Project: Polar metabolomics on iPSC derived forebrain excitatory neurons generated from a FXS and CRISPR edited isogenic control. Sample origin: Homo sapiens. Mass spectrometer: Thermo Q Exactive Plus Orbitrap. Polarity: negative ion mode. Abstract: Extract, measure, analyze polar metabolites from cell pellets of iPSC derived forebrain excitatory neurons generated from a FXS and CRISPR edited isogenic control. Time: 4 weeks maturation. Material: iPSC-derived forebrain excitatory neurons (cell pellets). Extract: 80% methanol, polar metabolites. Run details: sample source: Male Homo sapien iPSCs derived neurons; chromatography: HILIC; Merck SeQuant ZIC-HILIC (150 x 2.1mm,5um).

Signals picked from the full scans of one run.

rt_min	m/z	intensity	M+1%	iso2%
0.08	99.925	3.5e4	-	-
0.11	95.979	4.2e4	-	-
0.11	157.086	3.8e4	-	-
0.11	126.055	3.6e4	-	-
0.13	80.010	5.0e4	-	-
0.18	109.051	5.8e4	-	-
0.18	137.939	5.0e4	-	-
0.18	248.973	4.5e4	-	-
0.18	136.039	3.6e4	-	-
0.21	185.070	4.7e4	-	-
0.21	147.075	4.6e4	-	-
0.21	151.014	3.7e4	-	-
0.23	166.017	6.4e4	-	-
0.23	122.966	4.5e4	-	-
0.25	145.059	5.4e4	-	-
0.25	163.050	5.0e4	-	-
0.25	175.098	4.8e4	-	-
0.25	175.025	4.2e4	-	-
0.25	219.052	4.2e4	-	-
0.25	151.025	4.1e4	-	-
0.25	202.109	3.4e4	-	-
0.25	165.030	3.4e4	-	-
0.28	117.020	2.2e5	-	-
0.28	106.048	8.4e4	-	-
0.28	164.057	6.6e4	-	-
0.28	178.073	6.6e4	-	-
0.28	190.081	5.3e4	-	-
0.28	171.030	4.8e4	-	-
0.28	167.107	4.1e4	-	-
0.28	200.173	3.9e4	-	-
0.30	192.066	3.4e4	-	-
0.35	141.020	6.0e4	-	-
0.35	71.012	5.1e4	-	-
0.35	166.017	4.8e4	-	-
0.35	151.039	4.3e4	-	-
0.35	130.050	3.9e4	-	-
0.38	198.041	4.5e4	-	-
0.40	134.059	4.9e4	-	-
0.40	203.076	4.5e4	-	-
0.40	124.039	4.3e4	-	-
0.40	160.087	4.0e4	-	-
0.42	157.086	5.1e4	-	-
0.42	188.939	4.0e4	-	-
0.45	111.008	3.8e4	-	-
0.47	170.996	9.8e4	-	-
0.50	135.044	5.8e4	-	-
0.50	130.929	5.0e4	-	-
0.52	217.084	7.4e4	-	-
0.52	94.037	4.9e4	-	-
0.52	93.027	4.2e4	-	-
0.52	107.031	4.1e4	-	-
0.52	185.154	3.7e4	-	-
0.52	109.051	3.6e4	-	-
0.52	185.057	3.6e4	-	-
0.52	246.063	3.4e4	-	-
0.54	172.957	6.4e4	-	-
0.57	95.979	4.8e4	-	-
0.59	136.998	4.0e4	-	-
0.62	142.050	6.7e4	-	-
0.62	92.974	5.5e4	-	-
0.64	163.025	4.3e4	-	-
0.67	148.014	4.2e4	-	-
0.67	188.046	4.2e4	-	-
0.67	163.050	3.9e4	-	-
0.69	106.043	9.5e4	-	-
0.69	92.013	8.0e4	-	-
0.69	76.987	7.4e4	-	-
0.69	145.059	5.4e4	-	-
0.69	112.998	4.8e4	-	-
0.69	171.030	4.7e4	-	-
0.74	152.038	6.7e4	-	-
0.74	137.054	6.7e4	-	-
0.74	186.041	6.1e4	-	-
0.74	112.003	6.0e4	-	-
0.74	148.087	5.0e4	-	-
0.74	71.012	3.8e4	-	-
0.74	197.046	3.7e4	-	-
0.74	232.120	3.6e4	-	-
0.76	117.020	2.5e5	-	-
0.76	106.036	9.8e4	-	-
0.76	164.057	7.7e4	-	-
0.76	188.082	7.6e4	-	-
0.76	120.032	7.4e4	-	-
0.76	121.003	7.3e4	-	-
0.76	106.029	6.5e4	-	-
0.76	109.051	6.3e4	-	-
0.76	93.027	6.2e4	-	-
0.76	179.093	5.7e4	-	-
0.76	163.069	5.7e4	-	-
0.76	166.017	5.7e4	-	-
0.76	85.039	5.6e4	-	-
0.76	160.087	5.5e4	-	-
0.76	93.019	5.5e4	-	-
0.76	120.043	5.2e4	-	-
0.76	84.044	5.2e4	-	-
0.76	94.037	4.8e4	-	-
0.76	157.086	4.7e4	-	-
0.76	207.052	4.4e4	-	-
0.76	85.003	4.4e4	-	-
0.76	221.068	4.3e4	-	-
0.76	106.005	4.1e4	-	-
0.76	162.041	4.1e4	-	-
0.79	155.045	6.3e4	-	-
0.79	127.014	5.5e4	-	-
0.79	178.081	5.5e4	-	-
0.81	201.041	6.9e4	-	-
0.81	206.068	6.0e4	-	-
0.81	143.070	5.6e4	-	-
0.81	110.071	5.4e4	-	-
0.81	147.075	5.3e4	-	-
0.81	95.979	5.0e4	-	-
0.81	126.055	3.9e4	-	-
0.81	244.906	3.7e4	-	-
0.84	215.105	5.9e4	-	-
0.88	123.066	8.8e4	-	-
0.88	211.082	4.4e4	-	-
0.88	178.025	3.8e4	-	-
0.88	92.974	3.4e4	-	-
0.91	117.020	2.8e5	-	-
0.91	76.987	1.1e5	-	-
0.91	109.003	1.0e5	-	-
0.91	178.073	8.7e4	-	-
0.91	106.044	8.5e4	-	-
0.91	199.081	7.7e4	-	-
0.91	93.027	7.1e4	-	-
0.91	85.039	6.9e4	-	-
0.91	125.071	6.8e4	-	-
0.91	175.025	6.8e4	-	-
0.91	139.061	6.6e4	-	-
0.91	123.038	6.3e4	-	-
0.91	112.003	6.1e4	-	-
0.91	103.029	5.6e4	-	-
0.91	83.032	5.5e4	-	-
0.91	214.092	5.2e4	-	-
0.91	208.062	5.2e4	-	-
0.91	77.013	5.0e4	-	-
0.91	120.043	5.0e4	-	-
0.91	99.055	4.7e4	-	-
0.91	198.041	4.6e4	-	-
0.91	103.998	4.3e4	-	-
0.91	171.030	4.0e4	-	-
0.91	136.998	3.9e4	-	-
0.91	161.054	3.4e4	-	-
0.93	116.034	8.3e4	-	-
0.93	72.992	5.3e4	-	-
0.93	136.990	5.0e4	-	-
0.93	192.041	4.3e4	-	-
0.93	204.052	3.8e4	-	-
0.93	108.027	3.6e4	-	-
0.93	195.052	3.5e4	-	-
0.96	188.046	4.1e4	-	-
0.96	165.030	3.5e4	-	-
0.96	136.039	3.2e4	-	-
0.98	92.974	4.8e4	-	-
1.03	195.067	7.2e4	-	-
1.03	167.107	4.2e4	-	-
1.03	132.867	4.0e4	-	-
1.10	101.023	6.5e4	-	-
1.10	95.979	4.0e4	-	-
1.13	117.020	2.4e5	-	-
1.13	148.070	6.0e4	-	-
1.13	135.044	5.7e4	-	-
1.13	124.059	5.7e4	-	-
1.13	192.077	5.6e4	-	-
1.13	130.929	4.8e4	-	-
1.13	77.013	4.4e4	-	-
1.13	185.154	4.2e4	-	-
1.13	243.088	3.9e4	-	-
1.13	167.045	3.7e4	-	-
1.15	153.066	5.4e4	-	-
1.15	141.020	5.4e4	-	-
1.15	186.067	5.0e4	-	-
1.15	188.046	5.0e4	-	-
1.15	112.984	4.6e4	-	-
1.15	208.062	4.5e4	-	-
1.15	211.081	3.8e4	-	-
1.15	232.120	3.5e4	-	-
1.15	106.004	3.5e4	-	-
1.18	129.045	4.9e4	-	-
1.18	85.998	3.7e4	-	-
1.20	106.036	8.4e4	-	-
1.20	73.028	8.4e4	-	-
1.20	134.059	4.5e4	-	-
1.20	126.055	4.0e4	-	-
1.20	214.092	3.7e4	-	-
1.22	171.102	6.4e4	-	-
1.22	95.979	4.2e4	-	-
1.22	147.075	3.9e4	-	-
1.22	167.107	3.4e4	-	-
1.25	192.066	5.0e4	-	-
1.25	163.050	4.6e4	-	-
1.25	96.032	3.8e4	-	-
1.25	154.025	3.5e4	-	-
1.27	106.043	9.3e4	-	-
1.27	174.030	4.8e4	-	-
1.27	92.974	4.7e4	-	-
1.27	93.019	4.5e4	-	-
1.27	123.038	4.2e4	-	-
1.27	219.052	3.3e4	-	-
1.30	117.020	2.4e5	-	-
